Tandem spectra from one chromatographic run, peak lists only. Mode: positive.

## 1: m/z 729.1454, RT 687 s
abundant (over 50%): 706.151 / 706.487 / 706.820 | less abundant (10 to 50%): 707.156 / 707.494 / 725.491 / 725.835 / 726.164 / 726.502 / 727.479 | low abundance (up to 10%): 87.050 / 117.095 / 158.971 / 226.954 / 431.281 / 706.912 / 707.818 / 710.974 / 711.217 / 711.478 / 711.729 / 726.831

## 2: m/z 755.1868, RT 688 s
abundant (over 50%): 755.185 | low abundance (up to 10%): 99.086 / 117.096 / 175.139 / 380.249 / 389.253 / 409.268 / 419.265 / 424.271 / 438.289 / 447.295 / 453.295 / 467.315 / 496.334 / 505.334 / 511.339 / 679.453 / 706.151 / 706.485 / 706.818 / 709.474 / 737.504

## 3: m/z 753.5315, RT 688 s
abundant (over 50%): 99.086 / 117.096 / 157.128 / 175.136 / 409.275 / 419.266 / 424.277 / 447.290 / 453.299 / 482.316 / 496.331 / 505.330 / 621.420 / 679.458 / 706.146 / 706.489 / 706.817 / 709.470 / 737.502 / 750.512 / 750.758 / 751.010

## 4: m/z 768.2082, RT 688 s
abundant (over 50%): 99.086 / 117.095 / 175.140 / 226.954 / 233.178 / 388.245 / 389.258 / 409.271 / 417.267 / 446.287 / 447.298 / 467.312 / 475.311 / 496.334 / 504.331 / 505.337 / 525.346 / 533.348 / 563.376 / 679.463 / 737.505 / 753.504

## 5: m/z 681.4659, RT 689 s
abundant (over 50%): 678.205 / 678.460 / 681.466 | less abundant (10 to 50%): 410.261 / 438.289 / 467.316 / 496.337 / 554.375 / 554.879 / 613.411 / 677.956 / 678.707 / 678.958 / 679.420 / 679.464 | low abundance (up to 10%): 117.097 / 226.957 / 447.292 / 468.310 / 496.835 / 525.351 / 555.379

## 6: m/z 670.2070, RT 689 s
abundant (over 50%): 670.207 | less abundant (10 to 50%): 666.714 / 666.949 / 667.202 / 667.451 / 667.696 | low abundance (up to 10%): 87.051 / 117.096 / 157.126 / 226.955 / 409.269 / 431.285 / 438.290 / 447.295 / 467.313 / 496.333 / 525.362 / 554.378 / 591.394 / 620.919 / 667.951 / 668.201

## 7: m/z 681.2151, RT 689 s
abundant (over 50%): 678.205 / 678.453 / 681.213 | less abundant (10 to 50%): 117.096 / 467.311 / 496.335 / 525.349 / 677.961 / 678.705 / 678.959 / 679.461 | low abundance (up to 10%): 409.268 / 410.263 / 438.290 / 447.296 / 554.375 / 555.368 / 583.399 / 642.427 / 677.467 / 677.708 / 679.208

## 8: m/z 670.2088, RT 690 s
abundant (over 50%): 670.208 | less abundant (10 to 50%): 226.955 / 446.292 / 525.358 / 666.709 / 666.946 / 667.201 / 667.454 / 667.695 / 667.950 | low abundance (up to 10%): 117.097 / 158.971 / 417.268 / 467.315 / 475.310 / 496.337 / 533.349 / 562.378 / 621.417 / 652.439 / 667.106 / 668.205

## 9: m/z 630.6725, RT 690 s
abundant (over 50%): 630.672 | less abundant (10 to 50%): 226.956 | low abundance (up to 10%): 90.983 / 117.095 / 158.969 / 380.248 / 395.257 / 447.292 / 453.297 / 460.303 / 467.813 / 482.313 / 489.326 / 496.340 / 496.836 / 504.325 / 511.340 / 525.358 / 547.364 / 598.409 / 628.091 / 628.407

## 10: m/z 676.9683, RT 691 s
abundant (over 50%): 117.097 / 584.381 / 674.447 / 674.954 / 675.450 / 676.970 | less abundant (10 to 50%): 381.238 / 410.261 / 417.267 / 438.287 / 447.286 / 460.300 / 468.310 / 489.324 / 496.338 / 505.331 / 525.853 / 526.346 / 554.372 / 555.369 / 674.196 / 674.703

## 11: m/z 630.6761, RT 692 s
abundant (over 50%): 630.675 | less abundant (10 to 50%): 158.969 / 226.955 | low abundance (up to 10%): 117.097 / 157.124 / 351.225 / 363.204 / 374.225 / 374.730 / 409.268 / 425.263 / 431.281 / 438.287 / 460.303 / 467.320 / 489.319 / 496.331 / 496.838 / 518.354 / 525.360 / 585.397 / 627.410

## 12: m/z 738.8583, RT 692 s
abundant (over 50%): 117.096 / 175.138 / 233.178 / 389.252 / 433.277 / 447.294 / 460.307 / 467.307 / 489.325 / 496.332 / 505.337 / 518.351 / 525.360 / 547.364 / 621.421 / 679.465 / 735.504 / 735.838 / 736.172 / 736.494 / 736.741 / 736.999

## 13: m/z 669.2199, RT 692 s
abundant (over 50%): 666.951 / 667.199 / 667.452 | less abundant (10 to 50%): 226.955 / 665.963 / 666.210 / 666.460 / 666.708 / 667.703 | low abundance (up to 10%): 87.051 / 117.097 / 158.968 / 388.247 / 417.263 / 438.288 / 446.291 / 447.298 / 467.312 / 475.320 / 475.810 / 554.375 / 562.372

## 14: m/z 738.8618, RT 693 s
abundant (over 50%): 99.086 / 117.096 / 175.138 / 233.179 / 375.239 / 380.250 / 431.286 / 433.285 / 438.297 / 447.296 / 460.307 / 489.326 / 491.322 / 496.335 / 505.338 / 563.376 / 679.459 / 735.512 / 735.841 / 736.492 / 736.741 / 737.003

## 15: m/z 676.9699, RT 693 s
abundant (over 50%): 525.858 / 675.457 / 676.964 | less abundant (10 to 50%): 117.096 / 144.084 / 438.292 / 439.278 / 447.296 / 460.303 / 467.308 / 468.305 / 490.320 / 496.333 / 496.833 / 505.338 / 555.371 / 563.382 / 576.390 / 613.904 / 674.702 / 674.956 / 675.220

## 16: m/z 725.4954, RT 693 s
abundant (over 50%): 725.500 | less abundant (10 to 50%): 409.272 / 438.296 / 706.153 / 706.489 / 706.821 | low abundance (up to 10%): 87.050 / 117.097 / 175.137 / 186.129 / 380.249 / 389.255 / 447.296 / 467.310 / 496.336 / 505.338 / 525.357 / 621.417 / 679.464 / 707.160 / 721.834 / 722.493

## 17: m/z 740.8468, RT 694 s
abundant (over 50%): 740.847 | less abundant (10 to 50%): 737.508 | low abundance (up to 10%): 117.096 / 157.110 / 389.256 / 402.265 / 409.272 / 431.280 / 433.281 / 438.293 / 447.298 / 460.306 / 467.313 / 489.324 / 496.336 / 518.348 / 525.354 / 547.367 / 576.389 / 665.452 / 679.471 / 723.495

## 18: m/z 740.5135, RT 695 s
abundant (over 50%): 740.513 | low abundance (up to 10%): 117.097 / 157.126 / 175.138 / 402.263 / 409.270 / 431.281 / 433.276 / 438.293 / 447.296 / 460.306 / 460.808 / 467.312 / 489.324 / 491.323 / 496.333 / 518.348 / 554.375 / 665.452 / 723.487 / 737.504 / 738.513

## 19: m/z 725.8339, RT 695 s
abundant (over 50%): 725.836 | less abundant (10 to 50%): 447.295 / 706.156 / 706.492 / 706.823 | low abundance (up to 10%): 117.096 / 175.138 / 380.253 / 389.256 / 409.271 / 409.773 / 438.292 / 438.795 / 467.315 / 467.817 / 496.336 / 505.338 / 525.354 / 554.370 / 563.382 / 621.421 / 679.464

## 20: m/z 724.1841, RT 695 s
abundant (over 50%): 721.164 / 721.498 | less abundant (10 to 50%): 117.098 / 157.128 / 233.179 / 380.249 / 389.254 / 409.271 / 438.288 / 447.298 / 467.313 / 496.836 / 505.337 / 554.377 / 563.380 / 621.422 / 679.464 / 706.154 / 706.489 / 706.818 / 720.830 / 721.835

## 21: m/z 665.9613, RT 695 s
abundant (over 50%): 226.956 / 554.374 / 663.449 / 665.960 | less abundant (10 to 50%): 117.097 / 158.969 / 409.272 / 409.770 / 446.290 / 467.312 / 467.814 / 496.332 / 504.334 / 505.340 / 525.353 / 525.851 / 562.375 / 563.371 / 583.393 / 583.897 / 663.697 / 663.943

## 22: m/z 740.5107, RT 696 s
abundant (over 50%): 740.512 | low abundance (up to 10%): 117.097 / 389.257 / 402.264 / 409.271 / 431.285 / 433.282 / 438.289 / 447.297 / 460.305 / 467.312 / 489.326 / 491.322 / 496.335 / 505.336 / 518.350 / 525.357 / 621.421 / 679.467 / 723.488 / 737.507 / 738.508

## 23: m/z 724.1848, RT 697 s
abundant (over 50%): 117.097 / 175.138 / 389.257 / 409.272 / 438.295 / 438.793 / 447.296 / 467.314 / 496.334 / 505.341 / 621.423 / 679.466 / 706.150 / 720.827 / 721.165 / 721.498 | less abundant (10 to 50%): 186.130 / 525.357 / 525.854 / 554.373 / 563.379 / 706.492

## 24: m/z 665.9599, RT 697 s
abundant (over 50%): 226.956 / 665.962 | less abundant (10 to 50%): 87.049 / 117.097 / 158.970 / 380.251 / 417.271 / 438.292 / 446.292 / 447.294 / 467.314 / 475.312 / 496.329 / 496.834 / 525.859 / 554.377 / 563.381 / 583.394 / 591.397 / 612.421 / 663.445 / 663.699

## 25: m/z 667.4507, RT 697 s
abundant (over 50%): 667.451 | less abundant (10 to 50%): 158.968 / 226.956 / 438.296 / 446.288 / 496.332 / 554.374 | low abundance (up to 10%): 117.096 / 388.253 / 409.274 / 439.284 / 447.295 / 467.311 / 475.309 / 482.323 / 489.319 / 496.835 / 497.332 / 504.332 / 505.333 / 525.355 / 621.417

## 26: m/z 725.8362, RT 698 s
abundant (over 50%): 725.837 | less abundant (10 to 50%): 438.293 | low abundance (up to 10%): 117.097 / 175.136 / 380.250 / 389.255 / 409.272 / 409.774 / 438.796 / 447.297 / 467.313 / 467.815 / 496.334 / 496.837 / 505.337 / 525.356 / 554.374 / 563.378 / 621.422 / 679.466 / 706.155 / 706.485

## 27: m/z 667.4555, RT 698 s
abundant (over 50%): 667.452 | less abundant (10 to 50%): 158.969 / 226.955 / 409.271 / 467.316 / 525.352 / 554.375 / 583.392 | low abundance (up to 10%): 117.096 / 233.182 / 380.253 / 389.256 / 405.250 / 417.271 / 438.293 / 446.292 / 467.815 / 482.323 / 496.339 / 504.325 / 525.860 / 562.372

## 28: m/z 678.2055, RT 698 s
abundant (over 50%): 678.205 | less abundant (10 to 50%): 117.096 / 467.315 / 525.353 / 554.372 / 675.449 | low abundance (up to 10%): 402.260 / 409.270 / 410.262 / 417.269 / 438.296 / 439.287 / 489.321 / 496.331 / 496.836 / 525.857 / 526.340 / 584.394 / 605.410 / 659.201 / 671.454 / 675.963

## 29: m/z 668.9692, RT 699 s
abundant (over 50%): 666.948 / 667.202 / 667.451 | less abundant (10 to 50%): 226.957 / 665.957 / 666.210 / 666.458 / 666.713 | low abundance (up to 10%): 158.970 / 409.272 / 409.777 / 438.290 / 446.286 / 475.314 / 496.338 / 519.339 / 525.357 / 554.375 / 562.374 / 656.189 / 656.441 / 667.117

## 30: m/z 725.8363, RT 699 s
abundant (over 50%): 725.835 | low abundance (up to 10%): 117.097 / 371.245 / 380.250 / 389.254 / 409.272 / 409.772 / 438.292 / 438.794 / 447.294 / 467.313 / 467.815 / 496.334 / 496.836 / 505.337 / 525.355 / 525.856 / 554.375 / 563.378 / 583.393 / 621.423 / 679.463

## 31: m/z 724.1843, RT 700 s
abundant (over 50%): 117.096 / 380.250 / 389.253 / 409.270 / 438.292 / 438.792 / 447.298 / 467.313 / 496.333 / 505.338 / 525.353 / 563.378 / 621.419 / 679.461 | less abundant (10 to 50%): 175.137 / 186.129 / 351.228 / 467.813 / 496.836 / 525.855 / 554.373 / 680.464

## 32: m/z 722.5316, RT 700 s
abundant (over 50%): 117.097 / 380.252 / 389.253 / 409.272 / 438.293 / 447.294 / 467.313 / 496.333 / 505.338 / 525.358 / 563.378 / 621.422 / 679.461 | less abundant (10 to 50%): 175.137 / 186.130 / 351.229 / 409.770 / 438.792 / 467.816 / 496.835 / 525.859 / 554.375

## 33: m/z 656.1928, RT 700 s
abundant (over 50%): 656.193 | low abundance (up to 10%): 90.984 / 117.097 / 366.234 / 380.250 / 389.257 / 424.279 / 431.284 / 439.281 / 447.291 / 453.300 / 467.314 / 468.303 / 489.331 / 496.840 / 497.322 / 511.337 / 519.332 / 540.361 / 569.384 / 598.392 / 621.422

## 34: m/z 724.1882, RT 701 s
abundant (over 50%): 117.097 / 380.252 / 389.255 / 409.273 / 438.294 / 447.298 / 467.315 / 496.334 / 505.340 / 525.357 / 563.382 / 621.424 / 679.465 | less abundant (10 to 50%): 175.139 / 233.180 / 313.204 / 438.795 / 467.819 / 496.839 / 525.861 / 554.377 / 680.468

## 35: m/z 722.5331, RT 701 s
abundant (over 50%): 117.097 / 175.139 / 380.252 / 389.257 / 409.273 / 438.294 / 447.299 / 467.315 / 496.336 / 505.342 / 525.357 / 563.382 / 621.423 / 679.466 | less abundant (10 to 50%): 186.130 / 233.180 / 351.230 / 438.796 / 467.817 / 496.838 / 554.378 / 583.400

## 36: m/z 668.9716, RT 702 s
abundant (over 50%): 666.952 / 667.203 / 667.454 | less abundant (10 to 50%): 226.957 / 665.963 / 666.212 / 666.465 / 666.715 | low abundance (up to 10%): 158.970 / 409.274 / 438.295 / 438.796 / 447.294 / 467.314 / 475.314 / 504.335 / 505.334 / 563.379 / 591.395 / 656.444 / 666.778 / 667.111

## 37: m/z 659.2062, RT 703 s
abundant (over 50%): 655.946 / 656.195 / 656.448 / 659.207 | less abundant (10 to 50%): 656.696 / 656.948 | low abundance (up to 10%): 380.258 / 438.294 / 447.300 / 467.313 / 467.818 / 496.339 / 511.337 / 525.359 / 554.378 / 583.404 / 583.893 / 644.941 / 645.185 / 645.446 / 657.206 / 657.446

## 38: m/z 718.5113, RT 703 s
abundant (over 50%): 117.097 / 389.255 / 409.273 / 438.295 / 447.299 / 467.315 / 505.338 / 563.380 / 621.423 / 679.463 / 714.987 | less abundant (10 to 50%): 175.139 / 186.129 / 233.179 / 380.252 / 467.816 / 496.333 / 525.357 / 554.379 / 583.399 / 715.236 / 718.501

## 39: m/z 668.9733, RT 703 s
abundant (over 50%): 666.955 / 667.203 / 667.455 | less abundant (10 to 50%): 226.956 / 665.962 / 666.211 / 666.462 / 666.711 | low abundance (up to 10%): 158.970 / 389.253 / 402.262 / 409.276 / 438.301 / 447.296 / 467.319 / 496.334 / 496.839 / 504.329 / 525.356 / 547.370 / 621.421 / 667.107

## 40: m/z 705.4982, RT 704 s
abundant (over 50%): 226.958 / 703.477 / 703.731 / 703.977 | less abundant (10 to 50%): 117.096 / 157.127 / 158.970 / 175.138 / 409.271 / 438.291 / 447.292 / 496.332 / 496.841 / 505.340 / 525.353 / 525.865 / 583.399 / 621.423 / 702.487 / 702.736 / 702.988 / 703.243

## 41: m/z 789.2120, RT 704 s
abundant (over 50%): 789.210 | low abundance (up to 10%): 389.255 / 409.273 / 417.269 / 438.291 / 446.287 / 447.295 / 475.306 / 496.331 / 504.329 / 505.337 / 525.352 / 533.851 / 554.374 / 562.376 / 591.400 / 725.499 / 740.171 / 740.507 / 785.515 / 786.024 / 786.524

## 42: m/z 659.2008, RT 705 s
abundant (over 50%): 655.942 / 656.193 / 656.443 / 659.204 | less abundant (10 to 50%): 656.696 / 656.949 | low abundance (up to 10%): 226.958 / 380.253 / 409.275 / 438.293 / 453.300 / 467.319 / 511.338 / 525.353 / 540.366 / 583.388 / 598.400 / 644.935 / 645.187 / 656.379 / 657.197 / 657.437

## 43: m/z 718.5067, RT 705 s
abundant (over 50%): 117.096 / 175.138 / 380.253 / 389.254 / 438.291 / 447.294 / 467.315 / 496.335 / 505.338 / 525.356 / 563.377 / 621.422 / 679.466 / 714.983 | less abundant (10 to 50%): 157.128 / 186.129 / 233.180 / 313.201 / 409.269 / 467.815 / 554.376 / 715.234

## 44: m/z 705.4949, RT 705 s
abundant (over 50%): 703.477 / 703.723 / 703.977 | less abundant (10 to 50%): 117.095 / 226.956 / 438.290 / 447.294 / 496.333 / 621.419 / 702.484 / 702.732 / 702.981 / 703.236 | low abundance (up to 10%): 158.971 / 233.178 / 380.249 / 409.270 / 432.276 / 467.317 / 496.837 / 505.327 / 679.463

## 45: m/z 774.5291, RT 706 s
abundant (over 50%): 774.530 | less abundant (10 to 50%): 725.835 | low abundance (up to 10%): 117.097 / 157.125 / 186.128 / 226.953 / 366.233 / 395.256 / 409.266 / 438.288 / 447.292 / 453.296 / 467.305 / 482.312 / 511.339 / 525.349 / 621.418 / 679.460 / 725.496 / 726.159 / 726.500 / 767.512

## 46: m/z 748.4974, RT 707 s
abundant (over 50%): 725.497 / 725.833 / 726.169 | less abundant (10 to 50%): 726.501 / 726.836 / 744.838 / 745.176 / 745.510 / 745.844 | low abundance (up to 10%): 158.969 / 175.137 / 226.954 / 703.475 / 703.722 / 706.730 / 725.139 / 727.166 / 728.743 / 728.989 / 744.499 / 746.178 / 746.503

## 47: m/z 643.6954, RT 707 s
abundant (over 50%): 640.404 / 640.913 | less abundant (10 to 50%): 89.065 / 108.090 / 158.969 / 226.955 / 373.244 / 403.250 / 424.273 / 431.279 / 438.294 / 460.302 / 467.307 / 489.319 / 496.329 / 511.333 / 525.357 / 540.353 / 548.350 / 599.402 / 641.419 / 641.917

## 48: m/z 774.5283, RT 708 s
abundant (over 50%): 774.529 | low abundance (up to 10%): 117.096 / 186.129 / 226.955 / 389.250 / 409.273 / 424.275 / 438.292 / 447.295 / 453.295 / 467.305 / 482.311 / 482.822 / 511.334 / 525.348 / 525.857 / 540.353 / 679.460 / 725.495 / 725.833 / 726.166 / 737.497

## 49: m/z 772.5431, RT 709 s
abundant (over 50%): 226.955 / 447.296 / 511.336 / 725.828 / 726.163 | less abundant (10 to 50%): 108.090 / 117.095 / 175.137 / 395.257 / 402.264 / 424.777 / 438.291 / 453.291 / 453.794 / 482.312 / 482.821 / 496.329 / 505.332 / 525.345 / 725.491 / 737.500 / 767.512

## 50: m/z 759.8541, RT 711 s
abundant (over 50%): 759.855 | low abundance (up to 10%): 117.096 / 175.137 / 226.955 / 380.252 / 402.259 / 409.267 / 431.279 / 433.279 / 438.290 / 447.293 / 460.303 / 467.309 / 489.318 / 491.319 / 505.333 / 525.353 / 737.502 / 740.509 / 740.841 / 756.488 / 756.996

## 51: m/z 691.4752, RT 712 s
abundant (over 50%): 117.098 / 689.448 | less abundant (10 to 50%): 115.081 / 133.089 / 226.958 / 409.266 / 438.288 / 447.290 / 496.330 / 505.327 / 525.348 / 540.361 / 554.375 / 563.371 / 569.375 / 583.393 / 583.894 / 612.413 / 679.464 / 688.461 / 688.967 / 689.203

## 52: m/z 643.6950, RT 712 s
abundant (over 50%): 640.407 / 640.914 / 641.421 | less abundant (10 to 50%): 176.069 / 226.954 / 367.223 / 373.243 / 409.268 / 431.280 / 438.293 / 467.317 / 483.301 / 489.326 / 496.334 / 497.330 / 505.339 / 518.342 / 525.355 / 570.369 / 583.386 / 621.419 / 641.919

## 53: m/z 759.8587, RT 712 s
abundant (over 50%): 759.857 | low abundance (up to 10%): 117.095 / 226.955 / 373.244 / 380.252 / 389.252 / 409.273 / 431.282 / 438.291 / 447.293 / 460.305 / 489.329 / 496.330 / 505.339 / 518.345 / 525.355 / 576.390 / 679.455 / 723.491 / 737.499 / 756.499 / 757.000

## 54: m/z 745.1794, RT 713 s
abundant (over 50%): 745.183 | less abundant (10 to 50%): 725.499 / 725.832 / 726.169 | low abundance (up to 10%): 389.259 / 409.269 / 438.293 / 447.293 / 467.312 / 467.814 / 496.331 / 525.353 / 554.370 / 563.380 / 583.398 / 621.409 / 679.462 / 726.508 / 737.499 / 743.000 / 743.262 / 743.503

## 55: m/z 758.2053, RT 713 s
abundant (over 50%): 117.097 / 175.137 / 186.129 / 233.177 / 380.249 / 389.252 / 431.281 / 433.276 / 438.291 / 460.305 / 467.315 / 489.324 / 496.333 / 518.347 / 547.369 / 563.375 / 576.385 / 665.449 / 679.467 / 723.479 / 754.766 / 756.502

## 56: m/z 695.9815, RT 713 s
abundant (over 50%): 692.463 / 692.716 / 692.967 / 693.218 / 695.976 | less abundant (10 to 50%): 117.096 / 158.969 / 226.957 / 681.708 / 693.464 / 693.717 | low abundance (up to 10%): 175.137 / 409.275 / 438.289 / 467.310 / 496.331 / 525.350 / 525.854 / 583.897 / 612.416 / 679.462 / 681.962

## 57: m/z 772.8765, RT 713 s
abundant (over 50%): 226.955 | less abundant (10 to 50%): 117.097 / 389.248 / 395.258 / 409.265 / 438.291 / 447.296 / 467.307 / 482.314 / 511.344 / 540.368 / 563.375 / 583.393 / 593.384 / 621.418 / 651.429 / 679.458 / 725.499 / 725.833 / 726.166 / 726.505 / 737.505

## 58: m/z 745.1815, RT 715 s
abundant (over 50%): 745.183 | less abundant (10 to 50%): 725.501 | low abundance (up to 10%): 117.096 / 175.138 / 186.130 / 380.251 / 389.257 / 409.273 / 438.292 / 447.295 / 467.314 / 496.336 / 505.339 / 525.354 / 563.379 / 621.423 / 679.465 / 725.838 / 726.167 / 737.500 / 743.258 / 743.507

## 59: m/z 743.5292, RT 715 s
abundant (over 50%): 380.247 / 438.292 / 496.333 / 740.174 / 740.252 / 740.507 / 740.845 | less abundant (10 to 50%): 117.096 / 175.139 / 389.251 / 409.273 / 447.297 / 467.313 / 467.817 / 505.335 / 525.352 / 563.382 / 621.426 / 725.504 / 725.839 / 737.502 / 741.190

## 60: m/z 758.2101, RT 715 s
abundant (over 50%): 99.085 / 186.129 / 226.955 / 389.259 / 402.261 / 409.270 / 431.285 / 433.278 / 438.295 / 447.298 / 460.302 / 460.808 / 467.311 / 489.321 / 491.322 / 496.330 / 505.337 / 525.356 / 554.375 / 563.374 / 679.464 / 756.494

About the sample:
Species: Mus musculus
Instrument: impact
Latitude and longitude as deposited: 32.84 N, 117.26 W
Material: feces
Time: day 0 post-infection
Health: healthy
Infection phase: pre
Extract: 50% methanol
Method: LC-MS C18 positive ESI, maXis Impact
Treatment: uninfected control
Tags: Chagas, fecal, Trypanosoma cruzi
Accession: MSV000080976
